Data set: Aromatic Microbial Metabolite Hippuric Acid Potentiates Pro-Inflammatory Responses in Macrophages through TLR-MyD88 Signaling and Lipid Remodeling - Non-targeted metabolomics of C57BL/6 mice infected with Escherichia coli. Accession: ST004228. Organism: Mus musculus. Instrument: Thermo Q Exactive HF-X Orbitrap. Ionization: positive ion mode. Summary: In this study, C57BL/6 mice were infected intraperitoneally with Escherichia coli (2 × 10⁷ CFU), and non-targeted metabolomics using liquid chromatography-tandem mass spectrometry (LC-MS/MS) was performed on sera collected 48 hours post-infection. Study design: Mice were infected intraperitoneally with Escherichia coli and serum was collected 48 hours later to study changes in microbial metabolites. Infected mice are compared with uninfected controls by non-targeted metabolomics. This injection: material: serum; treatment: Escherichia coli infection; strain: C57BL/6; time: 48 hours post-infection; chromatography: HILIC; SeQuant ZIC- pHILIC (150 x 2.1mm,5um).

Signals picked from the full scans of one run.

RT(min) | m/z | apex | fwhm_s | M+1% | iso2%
8.41 | 72.5326 | 4.6e5 | 9 | - | -
8.41 | 212.0710 | 4.0e5 | 22 | - | -
8.41 | 72.5332 | 3.5e5 | 10 | - | -
8.41 | 227.1032 | 2.8e5 | 12 | - | -
8.43 | 161.0925 | 6.4e5 | 13 | - | -
8.43 | 193.9984 | 5.7e5 | 15 | - | -
8.43 | 303.0753 | 3.3e5 | 12 | - | -
8.43 | 120.0549 | 3.2e5 | 4 | - | -
8.43 | 315.0888 | 2.7e5 | 16 | - | -
8.45 | 391.1026 | 4.1e6 | 10 | 15 | -
8.45 | 231.0981 | 1.8e6 | 15 | - | -
8.45 | 120.0631 | 9.0e5 | 3 | - | -
8.45 | 60.0811 | 6.8e5 | 13 | - | -
8.45 | 597.7867 | 5.6e5 | 11 | 83 | -
8.45 | 407.0766 | 4.4e5 | 12 | - | -
8.45 | 304.1510 | 4.3e5 | 8 | - | -
8.45 | 410.0601 | 3.0e5 | 6 | - | -
8.45 | 333.0994 | 2.7e5 | 10 | - | -
8.47 | 114.0917 | 3.7e6 | 7 | - | -
8.47 | 53.0235 | 1.2e6 | 39 | - | -
8.47 | 148.0972 | 8.5e5 | 12 | - | -
8.47 | 120.0563 | 6.9e5 | 4 | - | -
8.47 | 129.0662 | 5.8e5 | 15 | - | -
8.47 | 120.0707 | 5.5e5 | 6 | - | -
8.47 | 449.1081 | 4.8e5 | 11 | - | -
8.47 | 308.1153 | 4.4e5 | 9 | - | -
8.47 | 120.0748 | 4.0e5 | 10 | - | -
8.47 | 494.1355 | 3.5e5 | 11 | - | -
8.47 | 120.0737 | 3.5e5 | 12 | - | -
8.47 | 368.1366 | 3.3e5 | 10 | - | -
8.47 | 149.1289 | 3.2e5 | 9 | - | -
8.49 | 128.0181 | 2.6e6 | 3 | - | -
8.49 | 276.1924 | 1.0e6 | 10 | 22 | -
8.49 | 56.0499 | 9.8e5 | 7 | - | -
8.49 | 383.2045 | 9.6e5 | 10 | 17 | -
8.49 | 314.0717 | 6.9e5 | 7 | - | -
8.49 | 203.1397 | 5.2e5 | 11 | - | -
8.49 | 215.0948 | 5.1e5 | 13 | - | -
8.49 | 283.0424 | 4.6e5 | 8 | - | -
8.49 | 398.0340 | 4.5e5 | 9 | - | -
